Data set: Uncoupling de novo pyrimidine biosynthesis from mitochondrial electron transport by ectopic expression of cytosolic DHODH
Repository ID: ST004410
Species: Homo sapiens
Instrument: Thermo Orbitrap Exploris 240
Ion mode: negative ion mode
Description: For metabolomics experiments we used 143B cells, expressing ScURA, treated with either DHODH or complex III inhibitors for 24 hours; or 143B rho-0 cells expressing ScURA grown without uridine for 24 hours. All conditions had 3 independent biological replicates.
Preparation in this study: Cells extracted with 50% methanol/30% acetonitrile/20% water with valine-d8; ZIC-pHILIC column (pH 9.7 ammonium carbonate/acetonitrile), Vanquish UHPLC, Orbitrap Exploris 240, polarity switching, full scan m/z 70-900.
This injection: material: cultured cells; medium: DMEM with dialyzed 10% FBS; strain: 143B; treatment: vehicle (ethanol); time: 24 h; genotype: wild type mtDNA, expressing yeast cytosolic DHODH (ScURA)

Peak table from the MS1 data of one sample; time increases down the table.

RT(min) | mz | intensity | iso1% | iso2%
20.62 | 61.000 | 6.5e5 | - | -
20.62 | 60.996 | 4.0e5 | - | -
20.62 | 206.950 | 2.1e5 | - | -
20.62 | 115.077 | 2.0e5 | - | -
20.67 | 237.134 | 2.2e5 | - | -
20.68 | 60.987 | 6.7e5 | - | -
20.68 | 60.990 | 5.4e5 | - | -
20.68 | 299.027 | 1.8e5 | - | -
20.72 | 146.966 | 2.9e5 | - | -
20.73 | 143.108 | 1.9e5 | - | -
20.75 | 226.865 | 3.8e5 | - | -
20.75 | 294.904 | 2.7e5 | - | -
20.78 | 213.186 | 1.5e5 | - | -
20.80 | 178.903 | 2.1e5 | - | -
20.81 | 205.160 | 2.8e5 | - | -
20.81 | 87.009 | 2.6e5 | - | -
20.81 | 199.000 | 2.4e5 | - | -
20.83 | 269.249 | 2.4e5 | - | -
20.84 | 188.939 | 3.8e5 | - | -
20.84 | 206.950 | 2.9e5 | - | -
20.84 | 157.087 | 2.2e5 | - | -
20.84 | 285.271 | 2.1e5 | - | -
20.84 | 143.071 | 2.1e5 | - | -
20.84 | 290.029 | 1.7e5 | - | -
20.86 | 143.108 | 1.7e5 | - | -
20.88 | 204.913 | 2.5e5 | - | -
20.92 | 89.043 | 2.4e5 | - | -
20.94 | 140.978 | 1.7e5 | - | -
20.94 | 131.071 | 1.6e5 | - | -
20.94 | 221.155 | 1.3e5 | - | -
20.96 | 73.030 | 5.7e5 | - | -
20.96 | 169.098 | 2.5e5 | - | -
20.96 | 339.199 | 1.5e5 | - | -
20.97 | 213.150 | 1.3e5 | - | -
21.01 | 312.011 | 3.1e5 | - | -
21.01 | 244.906 | 2.7e5 | - | -
21.01 | 166.994 | 1.8e5 | - | -
21.02 | 117.019 | 2.5e5 | - | -
21.04 | 199.134 | 2.1e5 | - | -
21.04 | 290.029 | 1.2e5 | - | -
21.09 | 60.986 | 6.6e5 | - | -
21.09 | 129.056 | 3.4e5 | - | -
21.09 | 185.155 | 2.0e5 | - | -
21.12 | 60.009 | 2.4e5 | - | -
21.17 | 199.000 | 2.0e5 | - | -
21.18 | 80.012 | 1.7e5 | - | -
21.20 | 87.009 | 2.2e5 | - | -
21.20 | 178.903 | 2.0e5 | - | -
21.21 | 293.176 | 2.8e5 | - | -
21.21 | 224.166 | 2.2e5 | - | -
21.23 | 166.994 | 1.5e5 | - | -
21.25 | 226.863 | 5.4e5 | - | -
21.25 | 325.184 | 3.0e5 | - | -
21.25 | 143.071 | 2.0e5 | - | -
21.25 | 165.041 | 1.6e5 | - | -
21.26 | 185.118 | 2.9e5 | - | -
21.26 | 143.108 | 2.5e5 | - | -
21.26 | 68.996 | 2.4e5 | - | -
21.26 | 71.014 | 1.6e5 | - | -
21.28 | 285.271 | 2.0e5 | - | -
21.29 | 140.978 | 2.7e5 | - | -
21.29 | 146.966 | 2.4e5 | - | -
21.29 | 339.199 | 1.9e5 | - | -
21.29 | 185.155 | 1.7e5 | - | -
21.29 | 213.150 | 1.5e5 | - | -
21.31 | 271.228 | 2.1e5 | - | -
21.34 | 204.913 | 2.1e5 | - | -
21.36 | 269.249 | 2.2e5 | - | -
21.37 | 162.982 | 3.7e5 | - | -
21.37 | 89.043 | 2.1e5 | - | -
21.39 | 244.906 | 1.8e5 | - | -
21.39 | 87.009 | 1.7e5 | - | -
21.45 | 169.098 | 2.5e5 | - | -
21.49 | 206.950 | 2.0e5 | - | -
21.49 | 199.134 | 1.6e5 | - | -
21.50 | 60.999 | 6.3e5 | - | -
21.52 | 226.864 | 5.0e5 | - | -
21.53 | 205.160 | 2.4e5 | - | -
21.55 | 325.184 | 3.0e5 | - | -
21.55 | 311.169 | 2.5e5 | - | -
21.58 | 166.994 | 1.4e5 | - | -
21.58 | 377.982 | 1.3e5 | - | -
21.63 | 61.000 | 6.4e5 | - | -
21.66 | 168.050 | 1.8e5 | - | -
21.68 | 157.087 | 2.3e5 | - | -
21.71 | 129.056 | 3.0e5 | - | -
21.74 | 213.150 | 1.6e5 | - | -
21.76 | 285.271 | 1.9e5 | - | -
21.77 | 281.161 | 2.1e5 | - | -
21.80 | 89.024 | 3.6e5 | - | -
21.80 | 169.098 | 2.0e5 | - | -
21.82 | 61.000 | 5.2e5 | - | -
21.82 | 178.903 | 1.9e5 | - | -
21.84 | 237.134 | 2.3e5 | - | -
21.85 | 140.978 | 1.3e5 | - | -
21.89 | 61.000 | 7.1e5 | - | -
21.89 | 87.009 | 2.4e5 | - | -
21.90 | 68.996 | 2.8e5 | - | -
21.90 | 430.993 | 2.0e5 | - | -
21.95 | 60.986 | 6.9e5 | - | -
21.95 | 325.184 | 2.8e5 | - | -
21.95 | 60.969 | 1.5e5 | - | -
21.95 | 271.228 | 1.5e5 | - | -
22.01 | 101.061 | 1.5e6 | - | -
22.03 | 290.029 | 2.2e5 | - | -
22.06 | 185.118 | 2.7e5 | - | -
22.06 | 87.009 | 2.3e5 | - | -
22.08 | 60.987 | 8.1e5 | - | -
22.08 | 182.964 | 6.7e5 | - | -
22.08 | 61.001 | 5.4e5 | - | -
22.08 | 377.982 | 2.2e5 | - | -
22.08 | 169.098 | 1.9e5 | - | -
22.08 | 165.041 | 1.8e5 | - | -
22.09 | 221.155 | 1.7e5 | - | -
22.09 | 238.128 | 1.6e5 | - | -
22.11 | 311.169 | 2.0e5 | - | -
22.12 | 339.199 | 2.1e5 | - | -
22.14 | 60.969 | 1.5e5 | - | -
22.16 | 205.160 | 1.8e5 | - | -
22.19 | 213.150 | 2.4e5 | - | -
22.22 | 61.000 | 7.3e5 | - | -
22.27 | 89.043 | 2.1e5 | - | -
22.27 | 143.108 | 1.7e5 | - | -
22.28 | 61.000 | 6.4e5 | - | -
22.28 | 178.903 | 2.8e5 | - | -
22.28 | 269.249 | 2.3e5 | - | -
22.30 | 61.007 | 1.5e5 | - | -
22.35 | 205.160 | 2.2e5 | - | -
22.36 | 199.000 | 1.9e5 | - | -
22.38 | 143.071 | 1.6e5 | - | -
22.41 | 140.978 | 1.6e5 | - | -
22.44 | 238.128 | 2.0e5 | - | -
22.44 | 199.134 | 2.0e5 | - | -
22.44 | 131.071 | 1.6e5 | - | -
22.46 | 68.996 | 2.3e5 | - | -
22.48 | 146.025 | 1.1e5 | - | -
22.49 | 285.271 | 2.2e5 | - | -
22.51 | 269.249 | 2.7e5 | - | -
22.52 | 60.009 | 3.0e5 | - | -
22.56 | 169.098 | 1.7e5 | - | -
22.60 | 204.913 | 1.5e5 | - | -
22.60 | 377.982 | 1.5e5 | - | -
22.64 | 285.271 | 2.6e5 | - | -
22.64 | 61.004 | 2.0e5 | - | -
22.65 | 143.071 | 1.8e5 | - | -
22.67 | 185.082 | 1.6e5 | - | -
22.70 | 325.185 | 1.9e5 | - | -
22.70 | 294.904 | 1.8e5 | - | -
22.72 | 163.062 | 3.6e5 | - | -
22.72 | 184.961 | 2.5e5 | - | -
22.72 | 206.950 | 1.6e5 | - | -
22.76 | 60.999 | 4.9e5 | - | -
22.76 | 87.009 | 3.4e5 | - | -
22.76 | 68.996 | 2.4e5 | - | -
22.76 | 60.968 | 1.5e5 | - | -
22.79 | 256.240 | 1.6e5 | - | -
22.86 | 269.249 | 2.2e5 | - | -
22.89 | 60.975 | 1.7e5 | - | -
22.89 | 129.092 | 1.5e5 | - | -
22.91 | 205.160 | 2.3e5 | - | -
